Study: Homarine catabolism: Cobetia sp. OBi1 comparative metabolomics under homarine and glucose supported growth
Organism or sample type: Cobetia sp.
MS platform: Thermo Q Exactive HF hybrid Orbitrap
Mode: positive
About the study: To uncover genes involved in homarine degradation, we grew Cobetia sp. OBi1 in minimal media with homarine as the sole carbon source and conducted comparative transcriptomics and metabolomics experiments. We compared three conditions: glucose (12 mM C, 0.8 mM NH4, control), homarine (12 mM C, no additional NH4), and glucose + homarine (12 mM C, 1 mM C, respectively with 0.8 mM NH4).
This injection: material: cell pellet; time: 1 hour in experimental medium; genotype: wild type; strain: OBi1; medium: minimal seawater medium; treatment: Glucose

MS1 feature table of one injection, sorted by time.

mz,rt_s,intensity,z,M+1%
123.081,187,1.4e4,-,-
165.114,187,8.0e3,-,-
671.374,188,8.7e3,-,-
299.093,188,8.2e3,-,-
85.040,188,8.0e3,-,-
211.108,188,7.9e3,-,-
334.223,188,7.8e3,-,-
287.105,189,5.9e4,-,-
219.098,189,1.0e4,-,-
309.116,189,9.4e3,-,-
136.112,189,8.3e3,-,-
180.102,190,8.3e3,-,-
428.276,192,1.2e4,-,-
310.045,192,1.2e4,-,-
197.103,192,1.2e4,-,-
394.353,192,8.9e3,-,-
86.084,193,8.5e3,-,-
304.176,194,7.6e3,-,-
144.081,195,8.6e3,-,-
288.108,195,7.8e3,-,-
239.149,196,1.1e4,-,-
132.965,196,9.3e3,-,-
185.184,196,8.3e3,-,-
121.040,197,3.9e4,-,-
155.063,197,1.2e4,-,-
153.091,197,8.7e3,-,-
139.050,198,4.2e4,-,-
170.078,199,9.0e3,-,-
124.112,199,8.3e3,-,-
244.191,199,7.6e3,-,-
123.081,200,1.5e4,-,-
150.077,201,1.4e4,-,-
97.084,202,4.0e4,-,-
144.927,202,1.1e4,-,-
164.136,202,9.1e3,-,-
189.095,203,1.2e4,-,-
150.055,203,9.8e3,-,-
125.079,204,3.8e4,-,-
259.075,204,1.4e4,-,-
438.379,204,1.2e4,-,-
118.061,204,8.6e3,-,-
187.144,204,8.4e3,-,-
139.095,204,7.8e3,-,-
183.169,205,7.7e3,-,-
423.183,206,1.2e4,-,-
474.894,207,1.1e4,-,-
78.956,207,9.7e3,-,-
196.108,210,1.1e4,-,-
125.043,210,1.0e4,-,-
362.217,210,9.0e3,-,-
172.091,211,8.8e4,1,11
168.066,211,2.4e4,-,-
150.091,211,9.5e3,-,-
154.080,212,6.0e4,-,-
96.056,212,5.8e4,-,-
212.074,212,2.7e4,-,-
106.065,212,2.5e4,-,-
134.060,212,2.2e4,-,-
447.347,212,1.3e4,-,-
210.058,212,1.3e4,-,-
260.150,212,1.2e4,-,-
126.128,212,1.1e4,-,-
117.139,212,8.3e3,-,-
227.047,212,7.8e3,-,-
107.061,213,4.6e4,-,-
170.100,213,3.5e4,-,-
120.056,213,3.4e4,-,-
85.051,213,2.5e4,-,-
113.046,213,1.4e4,-,-
233.112,213,1.4e4,-,-
97.051,213,1.3e4,-,-
121.076,213,9.9e3,-,-
129.066,213,9.8e3,-,-
199.049,213,9.0e3,-,-
192.175,213,9.0e3,-,-
158.097,213,8.6e3,-,-
173.100,214,6.0e4,-,-
155.089,214,8.5e3,-,-
152.071,215,8.3e4,-,-
174.107,215,2.1e4,-,-
403.025,215,1.6e4,-,-
257.094,215,1.5e4,-,-
128.143,215,1.3e4,-,-
150.128,215,1.0e4,-,-
186.185,215,9.1e3,-,-
141.066,216,4.8e4,-,-
134.096,216,1.4e4,-,-
136.022,216,1.4e4,-,-
140.143,216,1.4e4,-,-
85.040,216,1.1e4,-,-
208.133,216,8.4e3,-,-
171.186,216,8.0e3,-,-
273.095,217,3.3e4,-,-
122.060,218,9.8e3,-,-
350.200,218,8.4e3,-,-
96.045,219,8.1e4,-,-
155.101,219,3.3e4,-,-
323.171,219,2.3e4,-,-
123.081,219,1.8e4,-,-
107.071,219,1.2e4,-,-
124.112,219,1.1e4,-,-
306.191,219,9.0e3,-,-
316.285,219,8.8e3,-,-
189.123,219,8.6e3,-,-
100.051,219,8.4e3,-,-
318.191,219,7.9e3,-,-
137.059,220,1.1e4,-,-
108.045,220,1.1e4,-,-
154.123,220,9.6e3,-,-
354.940,220,9.4e3,-,-
130.065,220,8.7e3,-,-
502.090,220,8.5e3,-,-
187.079,221,1.1e4,-,-
95.050,221,1.1e4,-,-
135.048,221,1.1e4,-,-
119.035,221,9.3e3,-,-
164.136,221,8.5e3,-,-
139.075,221,8.2e3,-,-
144.066,222,6.1e4,-,-
363.176,222,2.7e4,-,-
253.106,222,2.1e4,-,-
126.055,222,2.0e4,-,-
346.223,222,7.7e3,-,-
384.358,223,9.6e3,-,-
245.095,223,9.2e3,-,-
278.212,223,7.8e3,-,-
547.148,224,1.7e4,-,-
320.072,224,8.3e3,-,-
97.029,224,7.9e3,-,-
296.170,225,1.0e4,-,-
134.081,225,8.9e3,-,-
90.055,225,8.8e3,-,-
429.016,225,7.8e3,-,-
298.090,226,8.7e4,1,13
243.207,226,1.6e4,-,-
314.064,226,1.3e4,-,-
244.191,226,1.0e4,-,-
140.986,226,8.6e3,-,-
120.091,226,7.8e3,-,-
168.138,226,7.7e3,-,-
349.197,227,4.4e4,-,-
379.171,227,2.8e4,-,-
98.060,227,2.2e4,-,-
368.097,227,1.6e4,-,-
153.091,227,9.4e3,-,-
165.114,227,8.6e3,-,-
202.144,227,7.8e3,-,-
337.161,228,1.4e4,-,-
258.279,229,1.7e4,-,-
183.169,229,8.8e3,-,-
180.121,231,1.1e4,-,-
112.112,231,9.1e3,-,-
164.101,233,3.7e4,-,-
244.264,233,2.3e4,-,-
82.066,233,1.0e4,-,-
172.097,233,9.6e3,-,-
227.043,233,7.7e3,-,-
315.301,234,2.7e4,-,-
123.081,234,1.6e4,-,-
216.171,234,1.4e4,-,-
258.170,234,1.2e4,-,-
182.081,234,1.1e4,-,-
188.128,234,9.5e3,-,-
158.097,234,8.9e3,-,-
130.050,235,1.1e4,-,-
180.102,235,9.2e3,-,-
199.144,235,7.7e3,-,-
88.022,237,2.1e4,-,-
469.938,237,1.1e4,-,-
360.180,238,9.1e3,-,-
211.108,239,8.4e3,-,-
119.085,239,8.2e3,-,-
193.044,242,9.2e3,-,-
150.077,243,1.5e4,-,-
239.149,244,7.8e3,-,-
357.098,245,1.0e4,-,-
78.956,245,8.9e3,-,-
178.986,245,7.7e3,-,-
312.040,246,2.0e4,-,-
161.096,246,1.5e4,-,-
337.047,246,7.8e3,-,-
193.095,246,7.8e3,-,-
147.080,247,8.4e3,-,-
117.139,249,9.0e3,-,-
339.088,249,8.7e3,-,-
371.327,249,7.9e3,-,-
234.185,249,7.9e3,-,-
244.191,250,8.3e3,-,-
117.111,251,8.7e3,-,-
67.030,251,8.5e3,-,-
123.080,252,1.7e4,-,-
117.066,252,9.7e3,-,-
304.175,252,9.3e3,-,-
424.363,252,9.2e3,-,-
140.986,252,8.2e3,-,-
226.082,253,9.4e3,-,-
164.136,253,9.3e3,-,-
182.093,254,2.9e4,-,-
202.107,254,9.8e3,-,-
142.097,254,9.0e3,-,-
113.060,255,9.3e3,-,-
536.165,256,1.2e4,-,-
408.368,256,8.1e3,-,-
228.134,257,1.8e4,-,-
114.066,257,1.3e4,-,-
99.100,257,9.4e3,-,-
443.031,257,8.9e3,-,-
216.067,257,7.8e3,-,-
251.985,258,9.7e3,-,-
226.211,258,8.9e3,-,-
153.102,258,8.0e3,-,-
340.268,259,1.5e4,-,-
218.154,259,1.0e4,-,-
106.053,260,6.0e4,-,-
208.170,260,1.4e4,-,-
226.180,260,1.3e4,-,-
272.258,260,1.1e4,-,-
385.158,260,1.0e4,-,-
362.217,260,9.5e3,-,-
278.212,260,8.6e3,-,-
211.108,260,7.8e3,-,-
319.055,260,1.9e4,-,-
86.084,260,1.3e4,-,-
399.972,260,1.3e4,-,-
171.138,260,1.1e4,-,-
182.190,260,9.4e3,-,-
429.016,260,9.0e3,-,-
174.185,262,8.8e3,-,-
377.146,262,2.5e4,-,-
423.183,262,1.1e4,-,-
193.002,262,1.0e4,-,-
234.186,262,9.5e3,-,-
316.321,262,9.5e3,-,-
152.107,262,8.5e3,-,-
91.030,263,6.6e4,-,-
405.135,263,2.4e4,-,-
135.047,263,1.1e4,-,-
218.211,263,1.0e4,-,-
139.095,263,9.2e3,-,-
384.156,264,3.2e4,-,-
186.185,264,1.4e4,-,-
151.087,264,1.1e4,-,-
228.123,264,9.9e3,-,-
107.967,265,5.2e4,-,-
223.977,265,2.9e4,-,-
372.078,265,2.2e4,-,-
123.081,265,2.0e4,-,-
120.102,265,1.9e4,-,-
131.162,265,1.8e4,-,-
443.031,265,1.5e4,-,-
318.191,265,1.1e4,-,-
180.109,265,1.0e4,-,-
424.363,265,9.1e3,-,-
210.058,266,9.0e3,-,-
128.071,267,3.0e4,-,-
388.212,267,1.4e4,-,-
150.091,267,1.1e4,-,-
132.965,267,1.1e4,-,-
220.133,268,2.0e4,-,-
438.379,268,1.7e4,-,-
202.217,268,1.6e4,-,-
550.014,268,1.4e4,-,-
126.128,268,9.5e3,-,-
133.084,268,8.5e3,-,-
680.480,269,2.2e4,-,-
148.993,269,1.8e4,-,-
318.300,269,1.7e4,-,-
153.091,269,1.4e4,-,-
251.223,269,1.4e4,-,-
213.094,269,1.3e4,-,-
475.297,269,1.2e4,-,-
439.101,269,1.2e4,-,-
192.069,269,1.2e4,-,-
99.100,269,8.9e3,-,-
192.944,269,8.5e3,-,-
82.865,269,8.4e3,-,-
241.155,270,3.5e4,-,-
93.045,270,3.3e4,-,-
221.122,270,2.2e4,-,-
239.149,270,1.2e4,-,-
178.072,270,1.2e4,-,-
112.112,270,1.0e4,-,-
362.216,270,8.7e3,-,-
112.062,271,5.3e4,-,-
251.991,271,2.9e4,-,-
461.181,271,2.5e4,-,-
84.045,271,2.1e4,-,-
96.064,271,1.7e4,-,-
123.941,271,1.7e4,-,-
286.213,271,1.6e4,-,-
121.101,271,1.0e4,-,-
139.075,271,1.0e4,-,-
216.067,271,9.5e3,-,-
61.040,272,6.4e4,-,-
335.978,272,3.0e4,-,-
428.276,272,1.5e4,-,-
154.086,272,1.5e4,-,-
267.872,272,1.3e4,-,-
120.056,272,9.0e3,-,-
217.118,273,4.7e4,-,-
136.100,273,1.3e4,-,-
182.109,273,1.2e4,-,-
115.076,273,1.1e4,-,-
193.002,273,9.5e3,-,-
200.128,273,8.2e3,-,-
290.269,274,5.6e4,-,-
523.070,274,3.7e4,-,-
82.053,274,3.4e4,-,-
564.145,274,2.8e4,-,-
168.123,274,1.4e4,-,-
171.186,274,1.0e4,-,-
399.971,274,9.6e3,-,-
79.990,274,8.2e3,-,-
518.085,275,8.3e4,1,20
568.128,275,4.4e4,-,-
480.195,275,4.0e4,-,-
294.952,275,1.8e4,-,-
227.037,275,1.7e4,-,-
67.644,275,1.3e4,-,-
228.232,275,1.1e4,-,-
215.088,275,9.9e3,-,-
202.107,275,9.8e3,-,-
536.164,275,9.3e3,-,-
484.177,276,6.4e4,-,-
269.248,276,3.9e4,-,-
576.137,276,3.4e4,-,-
126.055,276,1.5e4,-,-
107.071,276,1.2e4,-,-
262.238,276,1.2e4,-,-
113.039,276,1.2e4,-,-
158.095,276,1.2e4,-,-
371.326,276,1.0e4,-,-
170.060,277,4.0e4,-,-
448.363,277,1.0e4,-,-
162.076,278,7.4e4,-,-
181.102,278,6.4e4,-,-
266.967,278,3.6e4,-,-
265.104,278,2.3e4,-,-
104.037,278,2.2e4,-,-
481.188,278,1.9e4,-,-
139.097,278,1.8e4,-,-
241.059,278,1.6e4,-,-
528.032,278,1.5e4,-,-
545.052,278,1.3e4,-,-
422.494,278,1.2e4,-,-
472.037,279,2.4e4,-,-
226.160,279,2.4e4,-,-
290.085,279,2.1e4,-,-
132.056,279,1.9e4,-,-
134.118,279,1.8e4,-,-
171.138,279,1.5e4,-,-
236.073,279,1.5e4,-,-
276.098,279,1.3e4,-,-
123.081,280,2.1e4,-,-
114.075,280,1.5e4,-,-
198.149,280,1.5e4,-,-
123.023,281,3.3e4,-,-
346.081,281,2.9e4,-,-
785.180,281,2.4e4,-,-
267.779,281,1.5e4,-,-
205.082,281,1.4e4,-,-
398.063,281,1.2e4,-,-
117.111,281,1.0e4,-,-
128.082,282,3.1e4,-,-
136.103,282,2.2e4,-,-
227.040,282,2.0e4,-,-
136.474,282,1.6e4,-,-
256.165,282,1.4e4,-,-
63.064,282,1.4e4,-,-
482.405,282,1.3e4,-,-
60.058,283,3.8e4,-,-
84.056,283,3.6e4,-,-
133.064,283,3.1e4,-,-
85.077,284,7.8e4,-,-
288.290,284,2.4e4,-,-
134.090,284,2.0e4,-,-
150.027,284,1.3e4,-,-
294.951,285,1.9e4,-,-
135.054,285,1.2e4,-,-
90.055,285,1.2e4,-,-
172.152,285,1.0e4,-,-
540.066,286,2.8e4,-,-
396.395,286,2.0e4,-,-
137.046,286,1.8e4,-,-
286.213,286,1.7e4,-,-
252.110,286,1.5e4,-,-
108.069,286,1.3e4,-,-
105.070,286,1.1e4,-,-
193.002,286,9.2e3,-,-
135.097,287,7.2e4,-,-
94.040,287,4.0e4,-,-
450.055,287,2.7e4,-,-
242.100,287,2.6e4,-,-
164.050,287,2.3e4,-,-
313.143,287,2.3e4,-,-
227.036,287,2.1e4,-,-
151.092,287,1.8e4,-,-
374.193,287,1.7e4,-,-
89.073,287,1.0e4,-,-
113.046,287,9.3e3,-,-
